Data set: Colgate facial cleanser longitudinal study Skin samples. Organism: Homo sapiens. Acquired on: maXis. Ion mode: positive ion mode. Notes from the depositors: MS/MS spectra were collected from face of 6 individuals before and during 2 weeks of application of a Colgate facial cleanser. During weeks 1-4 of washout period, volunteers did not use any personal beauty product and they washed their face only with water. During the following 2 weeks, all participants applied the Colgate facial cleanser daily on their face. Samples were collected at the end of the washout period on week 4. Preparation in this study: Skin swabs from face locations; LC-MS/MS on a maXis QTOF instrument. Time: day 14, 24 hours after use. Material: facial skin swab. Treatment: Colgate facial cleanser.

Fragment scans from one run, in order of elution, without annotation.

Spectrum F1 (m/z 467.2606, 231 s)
133.104 200; 139.052 250; 157.099 270; 189.091 218; 192.077 250; 347.203 218; 409.205 239; 450.296 263; 465.254 967; 467.264 999

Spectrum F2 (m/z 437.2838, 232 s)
123.040 58; 181.121 79; 225.107 78; 307.129 57; 337.203 55; 419.197 52; 419.270 77; 435.232 190; 435.269 103; 437.283 999

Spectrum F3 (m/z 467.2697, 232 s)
181.108 94; 191.107 97; 193.122 104; 251.131 102; 263.186 96; 293.208 90; 315.121 98; 409.225 101; 465.256 304; 467.269 999

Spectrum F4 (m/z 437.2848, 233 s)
91.050 46; 233.078 43; 299.056 44; 321.146 47; 375.183 55; 419.235 51; 434.222 52; 435.236 178; 435.273 156; 437.286 999

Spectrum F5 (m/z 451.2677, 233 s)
151.072 133; 177.120 122; 225.114 257; 231.137 182; 241.110 135; 251.125 152; 251.164 828; 448.273 132; 449.248 664; 451.272 999

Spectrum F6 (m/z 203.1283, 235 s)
97.100 123; 105.127 40; 125.099 139; 153.092 205; 154.095 159; 157.127 64; 185.120 93; 190.109 149; 203.130 999

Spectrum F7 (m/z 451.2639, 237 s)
133.085 158; 223.041 124; 225.109 272; 227.096 116; 285.111 113; 309.165 124; 335.144 119; 335.179 201; 449.252 759; 451.268 999

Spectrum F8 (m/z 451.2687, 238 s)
139.109 90; 192.107 83; 205.117 78; 261.114 115; 335.181 101; 359.163 83; 371.239 79; 407.213 81; 449.246 283; 451.266 999

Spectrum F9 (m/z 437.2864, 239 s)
132.061 43; 137.060 53; 173.096 42; 180.104 41; 209.079 56; 333.248 43; 419.197 45; 419.271 78; 435.281 150; 437.290 999

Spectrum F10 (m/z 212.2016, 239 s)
105.031 62; 147.080 43; 149.126 24; 155.138 79; 167.147 67; 168.076 38; 194.167 65; 195.141 74; 212.203 999

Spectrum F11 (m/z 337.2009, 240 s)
127.078 55; 207.168 55; 259.174 79; 279.244 60; 297.149 57; 299.188 60; 319.162 74; 335.193 162; 335.219 150; 337.200 999

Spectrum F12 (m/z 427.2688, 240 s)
99.080 636; 125.094 440; 127.077 404; 135.110 427; 231.138 354; 234.058 386; 275.129 513; 340.080 413; 425.243 999; 425.286 422

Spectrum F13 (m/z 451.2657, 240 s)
173.111 121; 191.145 141; 249.092 118; 335.184 728; 377.215 188; 393.228 317; 432.240 118; 433.250 194; 449.250 395; 451.267 999

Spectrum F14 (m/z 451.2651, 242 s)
86.103 44; 139.047 57; 179.108 75; 184.073 49; 251.122 119; 335.185 253; 393.220 64; 433.258 114; 449.257 202; 451.266 999

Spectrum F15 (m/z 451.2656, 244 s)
209.079 49; 224.111 58; 247.105 64; 265.103 65; 313.172 54; 335.185 194; 393.224 139; 449.249 177; 449.293 55; 451.267 999

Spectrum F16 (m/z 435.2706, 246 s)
175.146 40; 197.021 39; 209.122 44; 245.145 50; 281.089 42; 404.152 40; 417.254 103; 419.264 48; 433.265 78; 435.272 999

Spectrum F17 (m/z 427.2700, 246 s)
106.039 527; 121.101 849; 123.076 692; 176.042 543; 221.117 613; 233.165 590; 269.185 535; 326.214 677; 349.236 606; 427.273 999

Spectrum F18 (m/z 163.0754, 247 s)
105.031 373; 163.076 999

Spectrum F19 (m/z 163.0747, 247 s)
105.034 450; 131.047 77; 163.072 999

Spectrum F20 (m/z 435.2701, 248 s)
161.101 45; 191.081 48; 233.084 39; 246.005 52; 252.129 65; 279.197 45; 288.166 40; 417.257 63; 433.254 141; 435.269 999

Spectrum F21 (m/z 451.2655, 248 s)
135.039 73; 143.072 63; 251.129 222; 261.106 85; 262.122 66; 309.168 92; 335.183 142; 351.102 63; 449.251 363; 451.263 999

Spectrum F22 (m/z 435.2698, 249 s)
155.068 49; 207.083 55; 283.170 55; 345.247 60; 392.255 49; 417.253 71; 433.194 53; 433.241 101; 433.269 151; 435.266 999

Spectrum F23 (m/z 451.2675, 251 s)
192.137 105; 226.077 109; 251.119 99; 265.126 124; 322.236 114; 349.192 141; 394.232 117; 430.246 98; 449.250 393; 451.262 999

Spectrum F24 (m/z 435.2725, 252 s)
109.067 44; 183.106 51; 207.055 49; 235.097 49; 291.195 56; 398.237 39; 417.262 72; 433.215 85; 433.255 219; 435.268 999

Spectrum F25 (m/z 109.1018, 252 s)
109.073 249; 109.099 999; 109.516 51

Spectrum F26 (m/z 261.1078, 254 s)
175.109 109; 243.174 130; 261.106 999

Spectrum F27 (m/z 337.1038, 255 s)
99.078 146; 179.109 174; 205.100 151; 228.070 178; 291.179 251; 293.119 183; 301.151 201; 317.205 236; 335.217 574; 337.100 999

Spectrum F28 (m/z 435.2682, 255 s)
181.047 93; 208.073 91; 210.071 77; 225.089 66; 226.081 155; 369.238 75; 375.213 89; 417.255 104; 433.225 152; 435.273 999

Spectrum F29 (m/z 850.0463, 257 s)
163.071 114; 167.083 85; 181.048 94; 277.156 92; 359.943 131; 455.229 88; 675.977 245; 808.003 999; 809.002 196; 850.047 361

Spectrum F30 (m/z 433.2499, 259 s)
118.050 337; 155.105 469; 189.119 299; 217.146 356; 227.132 795; 245.142 999; 397.219 613; 415.235 711; 416.236 534; 431.238 469

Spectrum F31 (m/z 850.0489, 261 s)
119.087 95; 133.073 90; 167.107 83; 245.936 98; 299.940 91; 452.249 75; 543.958 205; 808.000 999; 809.002 426; 850.050 484

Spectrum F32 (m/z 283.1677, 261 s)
107.050 509; 108.046 89; 125.129 80; 147.081 84; 180.084 86; 185.159 86; 189.124 379; 225.169 91; 281.243 81; 283.171 999

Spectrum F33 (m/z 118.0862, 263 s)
117.066 179; 117.142 240; 118.083 999

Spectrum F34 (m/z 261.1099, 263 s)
95.084 266; 110.068 166; 127.113 331; 145.098 261; 153.006 286; 174.091 271; 225.157 301; 227.163 166; 247.085 291; 261.114 999

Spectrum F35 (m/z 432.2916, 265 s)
139.108 283; 194.810 292; 223.143 311; 255.169 292; 280.060 292; 289.220 316; 353.150 476; 395.281 386; 409.188 292; 432.290 999

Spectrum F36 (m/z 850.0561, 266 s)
81.064 58; 96.052 60; 319.934 63; 324.200 54; 543.981 78; 675.984 99; 689.341 76; 807.998 999; 809.005 192; 809.986 92

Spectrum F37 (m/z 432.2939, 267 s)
117.073 302; 157.099 251; 183.113 302; 218.143 349; 237.215 309; 255.233 381; 270.154 270; 353.225 273; 430.278 334; 432.295 999

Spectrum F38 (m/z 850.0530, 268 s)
175.991 123; 236.147 138; 388.983 154; 543.965 123; 563.986 175; 675.982 129; 785.538 111; 808.007 999; 809.012 334; 850.049 458

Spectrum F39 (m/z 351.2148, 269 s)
104.068 71; 119.083 69; 167.037 54; 230.125 64; 253.104 58; 293.127 55; 304.283 86; 337.199 64; 349.206 96; 351.211 999

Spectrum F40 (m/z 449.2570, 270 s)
185.122 118; 208.137 121; 227.131 129; 249.154 116; 259.153 277; 315.197 143; 395.243 119; 411.236 141; 433.286 118; 449.259 999

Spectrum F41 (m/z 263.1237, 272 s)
159.125 931; 213.987 999; 221.147 694; 245.131 728; 245.227 626

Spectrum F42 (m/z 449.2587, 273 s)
95.048 999; 110.072 655; 111.075 475; 149.101 462; 191.104 544; 265.186 496; 349.120 489; 377.230 565; 447.243 585; 447.279 482

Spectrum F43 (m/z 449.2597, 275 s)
120.046 710; 130.047 679; 149.021 679; 221.141 741; 240.072 793; 245.130 947; 373.170 721; 393.094 793; 447.227 999; 447.272 978

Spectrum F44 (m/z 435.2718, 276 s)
99.042 116; 163.080 62; 189.047 54; 227.125 70; 319.188 251; 399.244 79; 416.234 74; 433.211 94; 433.257 215; 435.269 999

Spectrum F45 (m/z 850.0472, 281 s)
228.913 94; 343.294 90; 451.947 93; 543.966 123; 564.949 88; 675.969 108; 808.005 999; 809.000 130; 848.458 72; 850.051 353

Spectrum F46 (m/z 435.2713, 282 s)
101.059 62; 147.039 61; 159.079 59; 162.078 70; 205.117 57; 243.152 68; 352.216 56; 363.222 71; 433.256 355; 435.269 999

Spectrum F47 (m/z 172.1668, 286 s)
144.075 146; 154.123 166; 172.167 999

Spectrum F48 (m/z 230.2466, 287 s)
95.047 135; 97.103 90; 101.058 117; 230.250 999

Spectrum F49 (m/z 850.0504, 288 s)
223.108 119; 227.147 81; 319.931 122; 563.981 100; 675.979 260; 676.972 78; 808.002 999; 809.000 269; 810.017 77; 850.038 385

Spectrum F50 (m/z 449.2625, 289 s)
139.114 63; 152.115 45; 165.069 43; 273.268 52; 335.181 58; 431.248 295; 432.260 110; 447.232 140; 447.298 48; 449.261 999

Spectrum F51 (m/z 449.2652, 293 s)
125.100 212; 187.109 253; 189.117 187; 203.121 187; 259.099 214; 391.266 199; 431.259 315; 447.243 352; 447.264 280; 449.270 999

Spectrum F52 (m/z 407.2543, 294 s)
121.041 139; 149.103 46; 196.114 47; 219.182 37; 234.193 37; 251.140 39; 293.213 41; 389.251 174; 390.243 109; 407.252 999

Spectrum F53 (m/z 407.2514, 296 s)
139.049 99; 151.120 77; 171.133 106; 181.082 65; 218.129 63; 293.185 54; 372.059 55; 389.242 193; 390.255 59; 407.249 999

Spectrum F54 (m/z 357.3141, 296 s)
111.116 49; 129.085 41; 173.133 43; 254.248 999; 255.252 145; 263.197 45; 276.165 47; 293.156 52; 341.240 195; 355.248 50

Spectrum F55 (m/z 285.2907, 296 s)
97.099 103; 121.098 98; 140.114 96; 234.979 113; 240.232 999; 241.232 121; 250.190 106; 253.075 118; 267.199 158; 283.153 116

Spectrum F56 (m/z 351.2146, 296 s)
225.109 141; 227.058 84; 253.135 87; 291.192 75; 297.175 78; 316.194 90; 334.235 75; 335.234 82; 349.192 190; 351.210 999

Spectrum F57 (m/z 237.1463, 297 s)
109.108 110; 163.079 171; 167.063 78; 219.178 83; 219.217 117; 220.217 101; 237.145 999

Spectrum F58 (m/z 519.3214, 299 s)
217.125 44; 228.108 47; 281.144 53; 364.221 43; 365.172 42; 482.270 42; 483.309 40; 503.334 46; 517.292 98; 519.316 999

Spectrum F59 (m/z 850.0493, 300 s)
197.174 103; 236.955 104; 245.933 118; 357.127 104; 543.340 95; 543.955 115; 675.985 379; 807.996 999; 809.034 206; 850.043 364

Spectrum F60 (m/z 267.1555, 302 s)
133.101 181; 159.089 163; 171.068 195; 224.095 169; 226.157 149; 243.069 169; 245.154 149; 249.150 361; 251.181 102; 267.153 999

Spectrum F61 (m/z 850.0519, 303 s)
133.110 73; 140.055 67; 181.053 70; 245.938 75; 299.926 69; 572.025 77; 675.982 133; 808.002 999; 809.021 109; 850.050 427

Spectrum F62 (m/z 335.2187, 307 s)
105.070 45; 160.118 43; 179.116 39; 225.109 46; 255.220 42; 273.226 64; 307.190 50; 316.280 54; 333.158 65; 335.216 999

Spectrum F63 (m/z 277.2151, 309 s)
93.068 407; 131.048 244; 137.094 289; 166.089 279; 174.060 279; 179.110 251; 179.145 296; 233.129 345; 275.192 275; 277.212 999

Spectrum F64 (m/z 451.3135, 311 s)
95.051 155; 99.043 138; 169.103 151; 183.118 164; 205.124 162; 255.234 162; 268.263 999; 269.274 321; 433.258 145; 451.315 861

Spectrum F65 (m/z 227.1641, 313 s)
81.074 756; 95.078 599; 127.079 617; 135.114 999; 191.184 565; 192.181 487; 209.153 565; 210.159 773; 211.161 591; 227.167 843

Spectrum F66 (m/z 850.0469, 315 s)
232.915 43; 268.264 41; 319.932 55; 431.956 42; 543.961 53; 563.966 54; 675.985 86; 808.001 999; 809.002 154; 850.047 427

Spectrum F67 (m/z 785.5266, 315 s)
166.095 114; 233.147 126; 247.143 151; 268.267 825; 269.266 217; 344.198 116; 371.325 999; 569.340 110; 694.244 105; 769.476 117

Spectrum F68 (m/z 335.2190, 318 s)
109.059 744; 151.115 795; 163.073 601; 175.145 999; 227.143 540; 243.113 652; 291.195 968; 315.161 724; 318.199 540; 333.177 713

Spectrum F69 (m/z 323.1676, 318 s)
107.049 446; 136.924 459; 159.077 421; 176.080 999; 183.028 484; 190.950 421; 239.121 540; 243.097 396; 278.255 434; 321.193 578

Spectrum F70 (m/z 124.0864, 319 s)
89.600 73; 104.254 36; 124.086 999

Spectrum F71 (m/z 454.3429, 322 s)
161.098 148; 169.102 92; 203.142 92; 235.154 79; 263.171 99; 291.208 84; 327.159 87; 434.295 79; 451.306 82; 454.346 999

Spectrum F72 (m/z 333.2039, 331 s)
105.030 93; 139.073 104; 149.063 171; 150.061 80; 156.114 94; 161.130 107; 244.082 128; 275.243 80; 315.110 87; 333.199 999

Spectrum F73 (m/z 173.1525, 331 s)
103.075 211; 109.102 70; 121.087 156; 173.151 999

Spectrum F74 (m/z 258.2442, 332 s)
76.082 27; 94.067 76; 183.175 44; 193.135 101; 203.182 66; 232.149 63; 240.234 49; 241.211 78; 242.147 130; 258.246 999

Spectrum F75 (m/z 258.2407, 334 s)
83.088 947; 160.115 999; 165.128 597; 171.113 675; 171.130 908; 218.131 804; 240.235 857; 241.229 934; 242.113 908; 256.302 713

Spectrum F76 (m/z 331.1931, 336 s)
106.050 999; 159.012 300; 187.135 274; 235.204 365; 268.260 447; 280.275 291; 287.208 278; 296.290 300; 315.225 612; 331.197 838

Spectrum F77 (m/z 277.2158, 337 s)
96.090 276; 109.105 188; 127.080 242; 137.098 215; 149.132 174; 195.136 177; 203.121 245; 209.121 184; 235.163 310; 277.213 999

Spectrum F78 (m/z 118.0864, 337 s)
118.086 999; 118.124 173

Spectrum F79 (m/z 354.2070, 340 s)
91.054 999; 119.087 919; 121.062 449; 179.050 449; 185.125 442; 187.138 442; 245.228 449; 313.176 637; 331.194 731; 352.235 528

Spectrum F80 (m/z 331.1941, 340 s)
107.084 618; 119.089 896; 153.079 865; 197.155 844; 253.209 999; 266.286 546; 268.272 855; 293.181 783; 313.174 556; 329.248 536

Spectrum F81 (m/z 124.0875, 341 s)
123.961 241; 124.035 168; 124.086 999

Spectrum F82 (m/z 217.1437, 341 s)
107.081 176; 121.104 208; 181.107 100; 217.147 999

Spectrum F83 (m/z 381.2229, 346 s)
112.121 75; 167.008 75; 178.083 90; 215.148 82; 245.193 85; 259.075 109; 379.210 105; 379.248 233; 379.283 114; 381.222 999

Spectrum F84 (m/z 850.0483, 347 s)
227.919 86; 316.189 116; 319.946 88; 543.954 105; 563.967 80; 675.975 98; 808.000 999; 808.995 180; 848.487 78; 850.046 402

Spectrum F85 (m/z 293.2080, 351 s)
93.066 427; 95.084 514; 97.106 507; 111.079 471; 135.117 478; 149.099 456; 239.054 500; 277.218 427; 291.190 999; 291.241 601

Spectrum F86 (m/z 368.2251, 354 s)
91.053 163; 225.151 86; 306.235 83; 321.166 80; 327.198 999; 328.202 164; 331.262 91; 345.214 734; 347.204 105; 368.227 161

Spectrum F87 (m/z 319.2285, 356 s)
89.059 74; 151.098 109; 163.150 106; 189.121 72; 245.189 77; 246.200 70; 273.191 999; 274.192 266; 275.179 89; 287.196 132

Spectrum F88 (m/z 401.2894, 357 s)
165.167 24; 172.122 23; 177.124 22; 179.180 24; 296.295 244; 297.296 60; 298.304 36; 320.277 22; 399.330 49; 401.291 999

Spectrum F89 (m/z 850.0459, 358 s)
228.904 43; 248.915 45; 267.024 45; 385.297 43; 543.962 68; 655.972 55; 675.977 133; 808.001 999; 809.003 159; 850.053 319

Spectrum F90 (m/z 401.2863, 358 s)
157.099 41; 163.075 184; 183.122 58; 296.294 306; 297.299 212; 298.310 39; 303.194 33; 399.327 63; 399.362 127; 401.291 999

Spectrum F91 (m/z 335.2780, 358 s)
86.101 389; 149.101 423; 152.096 305; 177.113 532; 195.123 999; 221.198 413; 229.214 418; 289.185 532; 301.253 345; 333.207 595

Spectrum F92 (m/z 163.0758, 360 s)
105.034 218; 160.057 45; 163.073 999

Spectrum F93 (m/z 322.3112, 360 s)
161.138 37; 173.127 35; 191.187 32; 199.145 35; 217.143 44; 243.208 32; 265.166 36; 275.205 125; 291.194 67; 322.311 999

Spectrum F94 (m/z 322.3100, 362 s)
95.087 93; 125.093 66; 146.106 50; 171.109 49; 173.130 49; 201.169 60; 217.161 64; 276.201 57; 291.195 111; 322.312 999

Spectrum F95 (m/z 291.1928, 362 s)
91.052 101; 109.099 79; 114.030 134; 217.119 89; 273.225 131; 274.189 105; 275.190 118; 289.211 124; 289.257 109; 291.196 999

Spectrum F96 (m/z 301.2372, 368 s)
191.174 905; 192.185 213; 209.188 793; 227.200 999; 240.241 252; 281.239 234; 282.241 222; 283.229 373; 284.234 298; 285.232 264

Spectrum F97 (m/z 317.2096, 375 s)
99.116 107; 149.095 122; 203.175 107; 233.157 79; 253.212 79; 255.223 75; 265.242 68; 270.272 77; 315.187 212; 317.206 999

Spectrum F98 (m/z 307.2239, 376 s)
96.082 215; 165.113 237; 172.014 224; 189.104 291; 223.140 202; 235.208 266; 291.236 420; 305.215 320; 305.248 349; 307.222 999

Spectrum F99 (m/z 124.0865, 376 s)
123.100 30; 123.962 241; 124.040 163; 124.088 999

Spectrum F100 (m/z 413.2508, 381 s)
93.067 81; 151.095 82; 189.165 83; 251.244 159; 269.254 115; 271.265 72; 333.299 470; 334.305 193; 411.366 75; 413.255 999

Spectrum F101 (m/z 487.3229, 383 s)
95.050 217; 99.077 95; 107.082 101; 163.111 128; 207.100 95; 209.125 94; 467.350 126; 485.287 195; 485.358 130; 487.330 999

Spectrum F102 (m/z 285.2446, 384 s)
95.088 999; 109.100 705; 111.080 423; 136.152 401; 175.158 384; 248.249 480; 249.228 451; 265.251 474; 283.263 502; 285.241 993

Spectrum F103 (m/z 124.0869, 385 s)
123.072 47; 123.115 140; 123.951 148; 124.038 186; 124.087 999; 124.119 126

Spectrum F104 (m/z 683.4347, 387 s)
205.164 34; 243.127 34; 345.256 36; 383.193 79; 384.206 50; 667.445 35; 680.460 34; 681.382 35; 681.434 94; 683.437 999

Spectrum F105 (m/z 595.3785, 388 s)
171.063 34; 247.213 39; 251.202 33; 253.144 34; 263.162 43; 300.259 43; 509.268 68; 593.336 70; 593.374 56; 595.385 999

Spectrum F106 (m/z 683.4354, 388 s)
90.052 96; 135.117 112; 201.150 120; 247.249 115; 383.185 360; 427.412 112; 499.344 102; 680.437 103; 681.426 215; 683.429 999

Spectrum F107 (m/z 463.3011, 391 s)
111.079 40; 133.085 44; 165.091 40; 261.221 42; 349.264 56; 444.351 41; 446.300 42; 461.286 87; 461.361 54; 463.305 999

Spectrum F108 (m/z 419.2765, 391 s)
123.083 52; 239.148 49; 250.168 44; 293.135 67; 363.244 47; 384.306 44; 404.277 51; 417.262 44; 417.368 58; 419.280 999

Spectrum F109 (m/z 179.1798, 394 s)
95.087 999; 109.102 526; 110.103 467; 123.118 661; 137.130 290

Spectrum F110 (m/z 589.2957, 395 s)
133.085 23; 253.110 28; 317.203 24; 469.350 77; 509.335 33; 509.402 58; 510.402 45; 587.321 31; 587.388 54; 589.296 999

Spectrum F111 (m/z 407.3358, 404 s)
85.102 451; 89.057 349; 133.089 425; 239.148 999; 240.153 327; 251.197 247; 255.236 306; 302.275 306; 405.272 464; 405.357 412

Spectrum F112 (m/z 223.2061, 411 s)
84.090 54; 93.074 46; 109.106 46; 111.086 41; 121.111 44; 123.119 63; 149.127 59; 205.199 136; 206.195 59; 223.208 999

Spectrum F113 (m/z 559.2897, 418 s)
95.088 12; 391.287 26; 435.299 15; 479.398 144; 480.399 17; 539.361 17; 556.382 16; 557.351 13; 557.388 19; 559.290 999

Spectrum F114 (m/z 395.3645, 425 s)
107.072 246; 109.100 116; 147.113 113; 159.116 185; 195.125 181; 341.250 87; 377.322 999; 378.333 195; 393.262 88; 395.361 694

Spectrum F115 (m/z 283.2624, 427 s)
83.082 312; 97.065 544; 109.098 330; 111.114 318; 135.121 257; 139.106 257; 205.195 241; 219.213 501; 237.226 849; 243.232 999

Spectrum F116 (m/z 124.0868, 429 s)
83.086 54; 124.089 999

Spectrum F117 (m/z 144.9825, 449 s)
103.958 124; 121.964 717; 128.071 95; 131.959 124; 144.981 999

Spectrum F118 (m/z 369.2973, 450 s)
117.094 117; 124.078 100; 141.092 97; 232.190 91; 307.277 111; 325.330 159; 351.293 243; 353.254 100; 367.281 999; 369.296 640
